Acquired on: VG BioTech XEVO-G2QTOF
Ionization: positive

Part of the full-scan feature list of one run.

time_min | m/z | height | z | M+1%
3.48 | 613.166 | 7.0e2 | - | -
3.48 | 325.072 | 4.9e2 | - | -
3.48 | 113.059 | 1.4e3 | - | -
3.48 | 130.049 | 4.4e2 | - | -
3.48 | 426.166 | 6.0e2 | - | -
3.48 | 145.101 | 5.4e2 | - | -
3.48 | 421.146 | 5.0e2 | - | -
3.48 | 426.160 | 4.9e2 | - | -
3.48 | 136.119 | 4.6e2 | - | -
3.48 | 430.237 | 4.3e2 | - | -
3.48 | 596.167 | 1.4e3 | - | -
3.48 | 171.116 | 5.1e2 | - | -
3.48 | 137.096 | 8.5e2 | - | -
3.49 | 151.148 | 1.2e3 | - | -
3.49 | 123.116 | 6.0e2 | - | -
3.49 | 427.167 | 4.8e2 | - | -
3.49 | 151.075 | 7.0e2 | - | -
3.49 | 441.119 | 5.5e2 | 1 | 42
3.49 | 210.157 | 4.8e2 | - | -
3.49 | 227.166 | 5.5e2 | - | -
3.49 | 774.390 | 4.4e2 | - | -
3.49 | 191.142 | 1.2e3 | 1 | 18
3.50 | 355.097 | 6.3e2 | - | -
3.50 | 549.248 | 5.6e2 | - | -
3.50 | 432.258 | 1.2e3 | - | -
3.50 | 459.709 | 5.7e2 | - | -
3.50 | 734.323 | 5.7e2 | - | -
3.50 | 107.085 | 6.2e2 | - | -
3.50 | 597.165 | 4.3e2 | - | -
3.51 | 459.205 | 7.0e2 | 1 | 19
3.51 | 233.085 | 6.8e2 | - | -
3.51 | 432.265 | 9.8e2 | - | -
3.51 | 131.085 | 6.0e2 | - | -
3.51 | 549.260 | 4.8e2 | 1 | 34
3.51 | 734.310 | 4.7e2 | - | -
3.52 | 459.198 | 5.7e2 | 2 | 62
3.52 | 499.196 | 4.5e2 | - | -
3.52 | 432.253 | 6.5e2 | - | -
3.52 | 205.087 | 4.3e2 | - | -
3.52 | 371.147 | 1.4e3 | - | -
3.52 | 442.227 | 1.3e3 | - | -
3.52 | 263.150 | 9.6e2 | - | -
3.52 | 668.239 | 8.5e2 | 1 | 41
3.52 | 433.112 | 6.2e2 | - | -
3.52 | 273.077 | 5.6e2 | - | -
3.52 | 425.168 | 4.7e2 | - | -
3.52 | 289.079 | 4.3e2 | - | -
3.52 | 145.049 | 6.4e2 | - | -
3.52 | 622.271 | 6.3e2 | - | -
3.53 | 492.187 | 5.4e2 | - | -
3.53 | 645.141 | 4.9e2 | - | -
3.53 | 611.155 | 7.7e2 | - | -
3.53 | 596.177 | 6.6e2 | - | -
3.53 | 604.250 | 4.6e2 | - | -
3.53 | 263.143 | 4.6e2 | - | -
3.53 | 163.061 | 6.4e2 | - | -
3.53 | 443.227 | 5.0e2 | - | -
3.53 | 622.263 | 4.6e2 | - | -
3.53 | 273.068 | 5.3e2 | - | -
3.53 | 668.221 | 5.7e2 | - | -
3.53 | 227.127 | 5.3e2 | - | -
3.53 | 433.118 | 5.0e2 | - | -
3.54 | 478.115 | 6.6e2 | - | -
3.54 | 479.126 | 5.2e2 | - | -
3.54 | 645.149 | 7.9e2 | - | -
3.54 | 182.080 | 7.5e2 | - | -
3.54 | 293.102 | 5.9e2 | - | -
3.54 | 474.176 | 1.0e3 | - | -
3.54 | 321.146 | 8.1e2 | 1 | 21
3.54 | 263.149 | 7.9e2 | - | -
3.54 | 479.117 | 5.4e2 | - | -
3.54 | 207.065 | 4.5e2 | - | -
3.54 | 668.244 | 8.3e2 | - | -
3.54 | 433.110 | 5.0e2 | - | -
3.54 | 339.107 | 7.7e2 | - | -
3.54 | 219.101 | 6.8e2 | - | -
3.54 | 237.185 | 6.5e2 | - | -
3.55 | 465.162 | 4.7e2 | - | -
3.55 | 321.142 | 7.8e2 | - | -
3.55 | 668.231 | 6.7e2 | - | -
3.55 | 325.108 | 4.3e2 | - | -
3.55 | 249.150 | 4.4e2 | - | -
3.55 | 627.165 | 9.0e2 | - | -
3.56 | 465.104 | 6.4e2 | - | -
3.56 | 147.114 | 4.8e2 | - | -
3.56 | 191.141 | 1.1e3 | 1 | 19
3.56 | 595.154 | 7.3e2 | - | -
3.56 | 709.194 | 5.4e2 | 1 | 42
3.56 | 519.201 | 7.4e2 | - | -
3.56 | 330.137 | 4.7e2 | - | -
3.57 | 360.177 | 5.5e2 | - | -
3.57 | 371.149 | 5.1e2 | - | -
3.57 | 181.050 | 4.7e2 | - | -
3.57 | 164.042 | 6.3e2 | - | -
3.57 | 293.102 | 5.7e2 | - | -
3.57 | 208.142 | 5.0e2 | - | -
3.57 | 627.151 | 4.9e2 | - | -
3.57 | 337.091 | 1.0e3 | - | -
3.57 | 636.247 | 7.3e2 | - | -
3.57 | 330.125 | 4.4e2 | - | -
3.57 | 355.105 | 8.5e2 | - | -
3.57 | 249.147 | 5.1e2 | - | -
3.57 | 219.107 | 4.4e2 | - | -
3.58 | 625.172 | 8.6e2 | - | -
3.58 | 227.165 | 4.4e2 | - | -
3.58 | 355.095 | 6.2e2 | - | -
3.58 | 205.119 | 4.7e2 | - | -
3.58 | 209.155 | 7.3e2 | - | -
3.59 | 625.184 | 7.9e2 | - | -
3.59 | 636.237 | 5.8e2 | - | -
3.59 | 165.126 | 5.0e2 | - | -
3.60 | 803.190 | 4.4e2 | 1 | 50
3.60 | 235.099 | 1.2e3 | - | -
3.60 | 625.179 | 8.4e2 | - | -
3.60 | 355.105 | 7.5e2 | - | -
3.60 | 330.110 | 7.1e2 | - | -
3.60 | 219.102 | 5.9e2 | - | -
3.60 | 760.305 | 5.7e2 | - | -
3.60 | 803.204 | 7.0e2 | 1 | 32
3.61 | 781.228 | 6.1e2 | - | -
3.61 | 709.205 | 5.0e2 | - | -
3.61 | 788.332 | 4.9e2 | - | -
3.61 | 158.002 | 4.4e2 | - | -
3.61 | 368.168 | 4.4e2 | - | -
3.61 | 419.169 | 9.9e2 | - | -
3.61 | 191.145 | 8.4e2 | - | -
3.61 | 173.059 | 8.2e2 | - | -
3.61 | 330.115 | 7.0e2 | - | -
3.61 | 217.087 | 6.5e2 | - | -
3.61 | 551.760 | 4.2e2 | 2 | 70
3.61 | 342.134 | 1.3e3 | 1 | 26
3.61 | 409.124 | 5.7e2 | - | -
3.62 | 266.110 | 7.0e2 | - | -
3.62 | 522.203 | 5.6e2 | - | -
3.62 | 223.131 | 4.2e2 | - | -
3.62 | 504.184 | 9.1e2 | - | -
3.62 | 725.255 | 8.0e2 | - | -
3.62 | 173.061 | 5.8e2 | - | -
3.62 | 289.083 | 4.8e2 | - | -
3.63 | 419.166 | 6.9e2 | - | -
3.63 | 368.176 | 5.3e2 | 3 | 58
3.63 | 271.072 | 5.0e2 | - | -
3.63 | 387.205 | 4.6e2 | - | -
3.63 | 133.101 | 7.3e2 | - | -
3.63 | 933.224 | 6.2e2 | - | -
3.63 | 549.253 | 4.4e2 | - | -
3.63 | 449.112 | 5.2e2 | - | -
3.63 | 620.254 | 6.5e2 | - | -
3.64 | 624.284 | 6.6e2 | - | -
3.64 | 624.293 | 4.7e2 | - | -
3.64 | 175.148 | 4.8e2 | - | -
3.64 | 209.158 | 4.8e2 | - | -
3.64 | 355.100 | 6.4e2 | - | -
3.64 | 177.058 | 4.6e2 | - | -
3.64 | 610.189 | 4.5e2 | - | -
3.65 | 235.177 | 1.1e3 | - | -
3.67 | 175.058 | 4.5e2 | - | -
3.67 | 648.203 | 6.9e2 | - | -
3.67 | 934.222 | 5.6e2 | - | -
3.67 | 158.002 | 4.6e2 | - | -
3.67 | 307.128 | 1.1e3 | - | -
3.67 | 622.269 | 7.1e2 | 1 | 28
3.67 | 624.299 | 5.6e2 | - | -
3.67 | 171.019 | 6.0e2 | - | -
3.68 | 637.250 | 1.0e3 | 1 | 41
3.68 | 393.079 | 6.4e2 | - | -
3.68 | 387.206 | 5.5e2 | - | -
3.68 | 934.243 | 7.0e2 | - | -
3.68 | 648.220 | 5.1e2 | - | -
3.68 | 694.213 | 4.7e2 | - | -
3.69 | 370.124 | 7.5e2 | - | -
3.69 | 667.215 | 7.4e2 | - | -
3.69 | 734.326 | 5.8e2 | 1 | 38
3.69 | 207.066 | 5.1e2 | - | -
3.69 | 637.259 | 6.7e2 | - | -
3.69 | 183.137 | 5.2e2 | - | -
3.69 | 625.159 | 1.3e3 | 1 | 28
3.69 | 694.220 | 5.9e2 | 1 | 48
3.70 | 240.163 | 6.3e2 | - | -
3.70 | 465.113 | 9.5e2 | - | -
3.70 | 189.126 | 8.8e2 | - | -
3.70 | 665.208 | 1.0e3 | - | -
3.70 | 933.274 | 5.5e2 | 1 | 54
3.70 | 208.138 | 4.5e2 | - | -
3.71 | 355.105 | 7.3e2 | - | -
3.71 | 370.118 | 6.6e2 | - | -
3.71 | 434.206 | 5.4e2 | - | -
3.71 | 432.260 | 6.2e2 | - | -
3.72 | 375.155 | 1.3e3 | 1 | 36
3.72 | 933.252 | 1.1e3 | - | -
3.72 | 147.118 | 5.7e2 | - | -
3.72 | 225.147 | 9.3e2 | - | -
3.72 | 549.178 | 4.7e2 | - | -
3.72 | 387.201 | 1.2e3 | - | -
3.72 | 665.220 | 7.1e2 | - | -
3.72 | 177.126 | 5.2e2 | - | -
3.72 | 251.128 | 4.7e2 | - | -
3.72 | 434.199 | 4.4e2 | - | -
3.73 | 209.153 | 8.9e2 | - | -
3.73 | 425.159 | 8.4e2 | - | -
3.73 | 918.263 | 7.7e2 | - | -
3.73 | 432.269 | 5.0e2 | - | -
3.73 | 189.127 | 1.3e3 | 1 | 22
3.73 | 357.146 | 8.2e2 | - | -
3.73 | 163.111 | 6.1e2 | - | -
3.73 | 613.168 | 5.6e2 | - | -
3.73 | 219.149 | 1.1e3 | - | -
3.73 | 432.256 | 7.6e2 | - | -
3.73 | 515.228 | 6.0e2 | - | -
3.73 | 233.119 | 5.9e2 | - | -
3.73 | 233.117 | 6.4e2 | - | -
3.73 | 934.249 | 5.4e2 | - | -
3.73 | 178.055 | 4.2e2 | - | -
3.73 | 177.127 | 5.5e2 | - | -
3.73 | 227.164 | 4.3e2 | - | -
3.74 | 393.076 | 7.8e2 | - | -
3.74 | 240.158 | 5.0e2 | - | -
3.74 | 919.252 | 4.3e2 | 1 | 36
3.74 | 934.286 | 4.2e2 | - | -
3.74 | 664.209 | 1.0e3 | - | -
3.74 | 917.229 | 8.9e2 | - | -
3.74 | 171.021 | 5.4e2 | - | -
3.74 | 191.105 | 4.7e2 | - | -
3.74 | 225.153 | 4.3e2 | - | -
3.75 | 243.178 | 8.6e2 | - | -
3.75 | 706.219 | 4.5e2 | 1 | 71
3.75 | 195.138 | 9.2e2 | - | -
3.75 | 417.158 | 8.5e2 | - | -
3.75 | 209.117 | 7.3e2 | - | -
3.75 | 549.260 | 6.4e2 | - | -
3.75 | 401.164 | 4.8e2 | - | -
3.75 | 613.170 | 6.9e2 | 1 | 24
3.75 | 392.086 | 4.4e2 | - | -
3.75 | 932.256 | 7.6e2 | - | -
3.75 | 225.143 | 4.5e2 | - | -
3.76 | 636.244 | 8.2e2 | - | -
3.76 | 225.149 | 9.8e2 | - | -
3.76 | 1099.404 | 5.3e2 | - | -
3.77 | 387.206 | 7.6e2 | - | -
3.77 | 393.068 | 4.5e2 | - | -
3.77 | 191.143 | 7.2e2 | - | -
3.77 | 413.217 | 1.3e3 | - | -
3.77 | 205.087 | 6.0e2 | - | -
3.77 | 918.269 | 5.2e2 | - | -
3.77 | 387.199 | 8.7e2 | - | -
3.77 | 918.254 | 6.8e2 | 1 | 44
3.77 | 163.060 | 6.7e2 | - | -
3.77 | 517.142 | 6.4e2 | - | -
3.77 | 263.149 | 1.3e3 | 1 | 14
3.77 | 259.081 | 1.2e3 | - | -
3.77 | 225.144 | 8.1e2 | - | -
3.77 | 365.131 | 7.9e2 | 1 | 34
3.77 | 97.028 | 7.2e2 | - | -
3.77 | 619.250 | 5.6e2 | - | -
3.77 | 417.154 | 1.4e3 | - | -
3.77 | 448.101 | 9.7e2 | - | -
3.77 | 636.252 | 8.2e2 | - | -
3.77 | 435.161 | 7.8e2 | - | -
3.77 | 549.250 | 7.4e2 | - | -
3.77 | 527.239 | 5.2e2 | - | -
3.77 | 217.072 | 4.3e2 | - | -
3.78 | 449.111 | 9.1e2 | - | -
3.78 | 296.103 | 5.1e2 | - | -
3.78 | 233.137 | 4.8e2 | - | -
3.78 | 135.116 | 4.2e2 | - | -
3.78 | 145.049 | 1.2e3 | - | -
3.78 | 107.085 | 6.5e2 | - | -
3.78 | 441.259 | 5.0e2 | - | -
3.78 | 277.092 | 4.3e2 | - | -
3.78 | 619.742 | 4.3e2 | 2 | 80
3.78 | 448.094 | 7.5e2 | - | -
3.78 | 395.191 | 7.4e2 | - | -
3.78 | 115.039 | 5.6e2 | - | -
3.78 | 241.073 | 5.2e2 | - | -
3.78 | 435.143 | 5.1e2 | - | -
3.78 | 917.240 | 8.2e2 | - | -
3.78 | 265.091 | 8.2e2 | - | -
3.79 | 127.039 | 6.6e2 | - | -
3.79 | 133.049 | 5.9e2 | - | -
3.79 | 590.194 | 5.8e2 | - | -
3.79 | 355.107 | 5.9e2 | - | -
3.79 | 434.148 | 6.7e2 | - | -
3.79 | 517.136 | 6.6e2 | - | -
3.79 | 440.245 | 6.3e2 | - | -
3.79 | 916.285 | 4.3e2 | - | -
3.80 | 339.108 | 8.6e2 | 1 | 17
3.80 | 523.184 | 5.7e2 | 1 | 49
3.80 | 355.102 | 5.5e2 | - | -
3.80 | 175.147 | 5.4e2 | - | -
3.80 | 413.229 | 4.4e2 | - | -
3.80 | 401.151 | 4.3e2 | - | -
3.81 | 590.194 | 6.1e2 | - | -
3.81 | 523.198 | 5.7e2 | - | -
3.81 | 124.113 | 5.6e2 | - | -
3.81 | 360.174 | 5.3e2 | - | -
3.81 | 124.110 | 6.1e2 | - | -
3.81 | 590.184 | 5.5e2 | - | -
3.81 | 665.209 | 5.4e2 | - | -
3.81 | 611.151 | 5.4e2 | - | -
3.81 | 483.302 | 7.7e2 | - | -
3.81 | 705.231 | 4.3e2 | 1 | 42
3.82 | 582.329 | 1.2e3 | 1 | 32
3.82 | 664.207 | 9.3e2 | - | -
3.82 | 756.419 | 8.4e2 | 1 | 44
3.82 | 654.257 | 4.6e2 | - | -
3.82 | 208.141 | 5.1e2 | - | -
3.82 | 651.230 | 4.9e2 | - | -
3.82 | 535.265 | 4.7e2 | - | -
3.83 | 756.408 | 7.9e2 | 1 | 40
3.83 | 1043.395 | 1.1e3 | 1 | 50
3.83 | 624.273 | 6.7e2 | 1 | 32
3.83 | 1182.482 | 4.8e2 | - | -
3.83 | 836.301 | 4.4e2 | - | -
3.84 | 151.110 | 1.1e3 | - | -
3.84 | 986.306 | 4.5e2 | 1 | 48
3.84 | 1006.370 | 9.7e2 | 1 | 50
3.84 | 678.223 | 6.5e2 | 1 | 38
3.84 | 1181.441 | 7.0e2 | - | -
3.84 | 535.255 | 5.8e2 | - | -
3.84 | 191.140 | 5.3e2 | - | -
3.84 | 193.161 | 5.3e2 | - | -
3.84 | 654.247 | 4.5e2 | - | -
3.84 | 836.287 | 7.0e2 | - | -
3.84 | 1006.353 | 5.9e2 | - | -
3.84 | 756.418 | 4.8e2 | - | -
3.85 | 193.157 | 4.9e2 | - | -
3.85 | 665.216 | 4.3e2 | - | -
3.85 | 535.266 | 4.3e2 | - | -
3.85 | 191.144 | 5.1e2 | - | -
3.85 | 652.226 | 4.7e2 | - | -
3.85 | 446.180 | 8.6e2 | - | -
3.85 | 226.173 | 6.9e2 | - | -
3.85 | 664.213 | 5.2e2 | - | -
3.85 | 1181.457 | 1.4e3 | 1 | 65
3.85 | 602.241 | 9.1e2 | - | -
3.85 | 227.115 | 1.1e3 | - | -
3.85 | 1043.391 | 8.4e2 | - | -
3.85 | 517.134 | 5.9e2 | - | -
3.85 | 1008.438 | 4.3e2 | 1 | 64
3.86 | 572.263 | 4.9e2 | 1 | 46
3.86 | 572.272 | 7.8e2 | - | -
3.86 | 179.143 | 4.9e2 | - | -
3.86 | 1180.431 | 9.9e2 | - | -
3.86 | 604.240 | 4.7e2 | - | -
3.86 | 664.225 | 4.6e2 | - | -
3.86 | 1093.384 | 1.2e3 | 1 | 52
3.86 | 1043.406 | 7.8e2 | - | -
3.86 | 355.155 | 5.3e2 | - | -
3.87 | 387.201 | 1.4e3 | 1 | 23
3.87 | 624.271 | 8.0e2 | - | -
3.87 | 980.400 | 6.6e2 | - | -
3.87 | 1038.411 | 5.4e2 | - | -
3.87 | 154.159 | 4.3e2 | - | -
3.87 | 534.269 | 6.8e2 | - | -
3.87 | 1164.335 | 5.1e2 | - | -
3.87 | 1360.459 | 8.1e2 | - | -
3.87 | 1002.319 | 7.3e2 | 1 | 46
3.87 | 365.133 | 4.2e2 | - | -
3.87 | 208.141 | 8.3e2 | - | -
3.87 | 1182.477 | 5.1e2 | 1 | 86
3.87 | 1114.445 | 4.3e2 | - | -
3.87 | 1037.395 | 7.0e2 | - | -
3.87 | 664.196 | 4.3e2 | - | -
3.88 | 369.190 | 6.1e2 | - | -
3.88 | 1038.435 | 4.8e2 | - | -
3.88 | 1361.461 | 4.6e2 | - | -
3.88 | 1297.464 | 4.3e2 | - | -
3.88 | 1112.439 | 6.8e2 | - | -
3.88 | 1002.304 | 6.3e2 | 1 | 48
3.88 | 1180.451 | 9.2e2 | - | -
3.88 | 516.188 | 4.6e2 | - | -
3.89 | 621.257 | 6.0e2 | - | -
3.89 | 1298.421 | 5.6e2 | 1 | 35
3.89 | 1182.447 | 4.3e2 | - | -
3.89 | 980.385 | 5.3e2 | - | -
3.89 | 777.254 | 1.1e3 | 1 | 40
3.89 | 1037.402 | 7.8e2 | - | -
3.89 | 572.267 | 4.6e2 | - | -
3.90 | 624.270 | 6.5e2 | - | -
3.90 | 1259.334 | 4.8e2 | 1 | 39
3.90 | 604.262 | 6.1e2 | - | -
3.90 | 631.209 | 9.2e2 | - | -
3.90 | 1182.340 | 5.4e2 | - | -
3.90 | 1260.362 | 4.7e2 | - | -
3.90 | 1017.306 | 1.0e3 | - | -
3.90 | 1260.378 | 5.3e2 | - | -
3.90 | 634.217 | 1.0e3 | - | -
3.90 | 1295.396 | 7.4e2 | - | -
3.91 | 620.250 | 6.5e2 | - | -
3.91 | 969.342 | 8.2e2 | - | -
3.91 | 304.054 | 7.0e2 | - | -
3.91 | 634.240 | 5.4e2 | - | -
3.91 | 476.197 | 7.6e2 | - | -
3.91 | 627.185 | 4.8e2 | 1 | 61
3.91 | 535.142 | 4.6e2 | - | -
3.92 | 164.070 | 5.9e2 | - | -
3.92 | 613.168 | 5.5e2 | - | -
3.92 | 625.287 | 7.3e2 | 1 | 29
3.92 | 466.111 | 4.8e2 | - | -
3.92 | 588.263 | 8.4e2 | - | -
